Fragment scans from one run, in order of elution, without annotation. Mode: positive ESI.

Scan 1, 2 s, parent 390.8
148.8 100; 278.7 94; 166.6 45; 260.5 29; 277.9 6; 112.6 5; 259.8 5; 259.2 2; 165.9 2; 148.2 1; 149.5 1

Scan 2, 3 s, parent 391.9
278.6 100; 148.9 58; 260.5 56; 166.6 27; 259.7 14; 112.5 7; 279.6 3; 258.5 2; 149.8 2

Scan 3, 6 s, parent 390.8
148.9 100; 278.6 88; 166.7 50; 260.3 25; 112.6 5; 259.5 2; 111.8 2; 358.9 1; 120.6 1

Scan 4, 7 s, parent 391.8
278.6 100; 148.9 67; 260.4 58; 166.6 30; 259.4 8; 112.5 5; 279.7 2; 150.0 2; 110.7 2; 258.0 2; 148.3 1

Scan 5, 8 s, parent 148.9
148.8 100; 72.7 7; 104.7 1; 130.6 1; 120.9 1

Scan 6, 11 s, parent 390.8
148.8 100; 278.6 75; 166.6 42; 260.4 24; 259.8 8; 112.5 5; 259.1 4

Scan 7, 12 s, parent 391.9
278.6 100; 148.9 68; 260.3 53; 166.7 25; 112.3 6; 149.9 2; 166.1 2; 390.1 2; 259.0 2; 276.7 2; 277.7 1; 288.0 1

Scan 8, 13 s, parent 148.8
148.8 100; 130.5 4; 120.7 2; 72.5 2; 131.8 1; 104.8 1

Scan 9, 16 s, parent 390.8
148.9 100; 278.6 85; 166.7 48; 260.4 27; 259.6 5; 112.0 3; 258.4 1

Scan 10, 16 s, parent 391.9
278.6 100; 148.9 58; 260.5 49; 166.6 23; 259.9 12; 112.5 6; 259.2 4; 149.8 3; 279.7 2; 111.9 2; 165.9 1; 257.3 1

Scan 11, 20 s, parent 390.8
148.8 100; 278.6 85; 166.6 42; 260.5 28; 259.8 8; 112.6 4; 258.8 2; 257.4 1

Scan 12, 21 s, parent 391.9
278.6 100; 148.9 61; 260.3 53; 166.7 29; 112.5 6; 279.5 4; 258.6 2; 259.4 2; 261.6 1; 257.5 1; 149.8 1

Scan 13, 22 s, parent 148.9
148.8 100; 85.8 3; 105.0 3; 130.7 2; 121.3 1

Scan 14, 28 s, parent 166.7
166.8 100; 148.8 95; 104.8 10; 98.0 5; 106.8 4; 96.5 4; 120.8 4; 138.0 3; 122.5 2; 138.7 2; 124.6 2

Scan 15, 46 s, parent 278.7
204.5 100; 166.6 24; 260.5 19; 278.7 18; 148.7 14; 250.9 6; 276.9 5; 231.7 5; 186.8 5; 112.4 4; 123.1 3; 222.6 3; 224.7 3; 242.3 2

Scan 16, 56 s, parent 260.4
242.7 100; 242.0 99; 94.6 31; 224.7 21; 210.5 20; 182.4 15; 241.0 11; 229.0 10; 126.7 7; 206.9 5; 130.9 4

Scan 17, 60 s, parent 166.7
148.7 100; 166.8 86; 106.8 10; 122.7 10; 104.9 7; 130.8 7; 124.6 6; 146.3 6; 106.0 4; 149.4 4; 136.5 4; 139.0 3; 83.7 3; 120.8 3

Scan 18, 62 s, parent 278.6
166.6 100; 204.7 72; 148.8 55; 260.1 26; 260.8 17; 158.9 16; 179.0 11; 160.7 9; 231.7 9; 249.6 9; 219.7 8; 242.6 7; 193.2 5; 232.7 4

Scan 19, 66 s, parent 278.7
204.5 100; 166.6 61; 278.9 30; 259.9 28; 250.5 16; 149.2 13; 152.3 9; 200.9 8; 112.6 6; 261.1 5; 222.0 5

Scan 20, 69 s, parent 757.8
298.5 100; 502.7 76; 428.8 62; 358.4 42; 280.9 25; 297.8 16; 282.5 13; 354.7 12; 266.7 11; 414.9 8; 344.5 5; 740.6 4; 294.6 4; 357.3 4

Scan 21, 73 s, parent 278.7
204.5 100; 166.6 65; 278.9 43; 260.7 34; 148.8 32; 225.8 13; 210.1 13; 233.8 7; 139.6 6; 222.5 6; 216.8 4; 193.2 4; 242.1 4; 250.7 4

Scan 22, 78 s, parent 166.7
166.8 100; 148.8 60; 138.6 8; 120.6 6; 104.7 4; 124.7 3; 149.5 3; 98.4 2; 70.5 2; 106.8 1; 130.4 1

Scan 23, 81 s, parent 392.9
279.7 100; 148.9 98; 261.5 68; 278.7 64; 260.5 52; 149.9 41; 166.6 41; 280.6 14; 167.7 12; 277.6 6; 150.9 6; 258.8 5; 112.8 4; 111.7 3

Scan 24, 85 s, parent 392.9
279.6 100; 148.8 86; 261.4 56; 278.6 51; 260.4 44; 149.9 33; 166.6 29; 167.6 20; 280.7 19; 259.5 12; 168.7 8; 113.5 5; 112.5 5; 151.0 3

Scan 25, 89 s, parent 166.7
166.8 100; 148.8 73; 138.5 20; 83.8 8; 165.1 6; 104.7 6; 122.4 3; 121.0 3; 124.9 3; 108.7 3; 148.0 2; 97.6 2

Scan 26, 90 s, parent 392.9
279.7 100; 148.9 64; 261.4 54; 278.7 54; 166.6 48; 149.8 32; 260.6 28; 259.7 15; 167.6 13; 150.8 11; 112.3 10; 280.7 9; 168.7 4; 257.8 4

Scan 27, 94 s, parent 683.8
428.7 100; 358.3 41; 354.8 12; 683.5 5; 444.6 4; 341.8 4; 294.7 3; 418.0 3; 400.3 2; 666.6 2; 342.7 2; 265.0 2; 267.1 1; 340.8 1

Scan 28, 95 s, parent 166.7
166.8 100; 148.8 97; 104.7 20; 147.8 7; 138.7 6; 83.9 5; 122.9 4; 110.6 3; 106.4 2; 156.3 2; 133.9 1; 120.6 1

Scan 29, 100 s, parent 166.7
148.8 100; 166.8 96; 148.0 6; 138.8 5; 107.4 4; 104.5 3; 149.8 2; 137.4 2; 108.7 2; 105.6 2; 123.8 2; 122.8 2; 95.0 1

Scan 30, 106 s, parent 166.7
166.8 100; 148.8 95; 92.4 11; 138.8 10; 104.9 8; 130.7 7; 137.8 5; 120.9 3; 96.7 3; 123.7 3; 164.8 3; 106.6 3; 136.7 2

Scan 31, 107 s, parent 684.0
428.8 100; 683.8 27; 358.4 21; 354.8 16; 357.5 5; 428.1 5; 444.8 4; 298.5 2; 446.1 2; 340.4 1; 370.6 1; 297.7 1; 266.7 1; 650.9 1

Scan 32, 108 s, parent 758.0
298.4 100; 502.7 59; 428.7 51; 358.3 28; 280.8 22; 757.8 18; 282.5 15; 266.7 12; 444.5 9; 414.8 7; 284.6 5; 740.5 5; 520.2 4; 344.5 4

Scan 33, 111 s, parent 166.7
166.8 100; 148.8 87; 104.7 13; 149.7 12; 138.7 9; 147.9 7; 120.8 7; 164.7 5; 159.4 1

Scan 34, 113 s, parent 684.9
428.7 100; 429.7 66; 354.8 19; 358.5 16; 684.9 9; 666.3 8; 359.5 6; 268.8 6; 267.0 5; 444.5 4; 298.5 4; 355.8 3; 445.8 3; 447.5 2

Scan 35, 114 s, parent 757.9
298.5 100; 502.6 77; 428.8 25; 358.4 24; 280.9 13; 354.7 9; 414.7 9; 266.7 9; 282.6 8; 501.9 5; 344.6 5; 325.2 5; 268.9 4; 757.8 4

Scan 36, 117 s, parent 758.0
298.5 100; 502.7 74; 428.7 37; 358.4 21; 282.5 15; 297.7 12; 280.8 12; 354.7 9; 414.6 6; 757.8 5; 284.7 3; 356.3 3; 740.4 3; 266.7 2

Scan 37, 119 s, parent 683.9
428.7 100; 358.4 29; 354.7 14; 683.8 11; 238.4 4; 284.5 4; 445.7 3; 280.3 2; 488.7 2; 666.4 2; 298.4 2; 446.4 1; 444.7 1; 208.7 1

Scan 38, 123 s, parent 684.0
428.7 100; 683.7 45; 358.3 30; 666.4 7; 354.7 6; 444.5 4; 299.9 3; 352.1 3; 325.2 2; 284.6 2; 268.8 2; 356.8 2

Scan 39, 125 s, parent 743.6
743.2 100; 629.4 33; 430.6 29; 711.9 23; 585.1 20; 352.6 15; 454.3 10

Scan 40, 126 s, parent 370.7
354.8 100; 371.0 26; 273.8 23; 313.8 23; 128.8 12; 258.8 11; 353.8 10; 146.6 8; 329.0 6; 266.8 6; 240.1 4; 188.9 3; 316.6 3; 198.9 2

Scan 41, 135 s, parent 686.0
429.7 100; 686.1 90; 489.9 72; 432.5 54; 458.3 47; 372.2 44; 428.8 43; 430.7 42; 373.0 36; 358.6 31; 224.6 18; 442.9 16; 269.7 10

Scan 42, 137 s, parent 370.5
354.5 100; 253.8 47; 220.3 39; 334.0 34; 237.7 25; 351.8 25; 255.7 21; 286.0 18; 165.6 16; 155.8 15; 353.2 9

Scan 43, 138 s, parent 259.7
259.9 100; 226.8 40; 245.7 17; 184.6 14; 144.8 11; 201.0 10; 198.6 10; 258.1 7; 242.8 7; 196.6 7; 242.0 7; 241.0 6; 138.7 6

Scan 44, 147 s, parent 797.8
589.2 100; 415.8 22; 764.8 21

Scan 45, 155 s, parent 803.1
413.0 100; 803.2 34; 645.0 21; 429.3 19; 689.6 18; 608.2 14; 549.0 5; 270.8 5; 226.8 5; 465.8 3; 614.6 2

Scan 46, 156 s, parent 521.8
409.7 100; 521.9 91; 395.2 66; 504.7 29; 425.7 25; 300.6 25; 489.6 23; 390.1 22; 297.7 20; 287.7 13; 390.9 13; 328.9 11; 221.7 11; 153.5 10

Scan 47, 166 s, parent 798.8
271.0 100; 781.3 70; 576.1 40; 636.8 37

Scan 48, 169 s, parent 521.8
409.6 100; 522.2 57; 390.7 39; 489.2 29; 395.5 21; 398.6 18; 221.9 17; 389.8 15; 300.0 15; 298.9 15; 237.1 14; 447.0 13; 147.8 11; 504.9 10

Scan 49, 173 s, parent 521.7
409.6 100; 521.9 91; 503.9 47; 390.9 24; 280.6 23; 505.0 22; 223.9 22; 434.5 21; 465.2 21; 395.5 19; 451.0 14; 351.1 13; 505.7 12; 365.6 12

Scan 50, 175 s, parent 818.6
818.3 100; 426.7 71; 562.8 62; 600.0 56; 609.5 55; 427.6 32; 671.6 29; 431.1 25; 276.6 20; 800.1 16; 771.7 15; 801.1 14; 782.5 13; 758.9 10

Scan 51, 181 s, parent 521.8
409.6 100; 521.8 32; 390.8 21; 377.3 20; 505.9 11; 395.5 6; 314.4 6; 298.7 6; 313.4 5; 300.7 5; 253.4 5; 504.6 5; 490.1 4; 283.2 4

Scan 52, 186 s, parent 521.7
409.6 100; 299.4 40; 395.7 37; 390.9 34; 486.9 28; 504.0 27; 505.7 24; 283.7 20; 202.1 18; 365.7 16; 286.7 14; 386.8 12; 298.4 12; 392.7 11

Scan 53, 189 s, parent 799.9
756.6 100; 682.4 98; 710.2 87; 725.0 62; 799.9 54; 782.3 46; 516.3 29; 442.0 24; 674.0 22

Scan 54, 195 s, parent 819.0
819.3 100; 656.9 37; 476.5 30; 454.5 29; 644.6 21; 722.2 16; 731.2 12; 534.6 9; 427.6 8; 786.1 8

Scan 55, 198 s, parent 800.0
799.9 100; 496.7 100; 541.1 71; 306.9 64; 712.2 56; 737.6 49; 557.7 36; 446.5 31; 439.7 31; 518.4 26; 693.1 10

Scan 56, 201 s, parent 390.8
278.6 100; 148.8 98; 166.7 52; 260.3 26; 112.5 7; 162.9 6; 180.7 5; 166.0 3; 278.0 2; 258.6 2; 111.3 1; 277.1 1

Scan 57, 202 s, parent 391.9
278.6 100; 148.8 71; 260.4 57; 166.6 21; 112.5 5; 390.1 4; 259.2 4; 149.8 2; 257.9 2; 279.6 2; 163.0 2

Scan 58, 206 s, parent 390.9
148.8 100; 278.6 85; 166.6 48; 260.3 30; 112.5 6; 162.9 4; 257.8 2; 180.6 1; 259.5 1; 256.6 1

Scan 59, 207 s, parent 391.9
278.6 100; 148.8 73; 260.4 63; 166.7 25; 259.5 8; 112.6 5; 258.5 3; 277.7 3; 279.5 2; 180.6 2; 111.8 2; 149.7 2; 162.8 2; 257.8 1

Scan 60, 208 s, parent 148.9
148.8 100; 134.4 8; 116.6 7; 85.8 6; 121.8 5; 72.7 4; 130.9 3; 120.8 2; 132.9 2; 129.8 2; 103.6 1; 147.0 1; 118.0 1

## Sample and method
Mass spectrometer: LCQ Advantage
Preparation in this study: Culture extracts fractionated into seven fractions (A-G), each run in triplicate; LC-MS/MS on an LCQ Advantage ion trap.
Run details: treatment: untreated; run type: medium control
Study: Biofilm inhibitor taurolithocholic acid alters colony morphology, specialized metabolism, and virulence of Pseudomonas aeruginosa
Tags: Bile acids, biofilms, taurolithocholic acid
Accession: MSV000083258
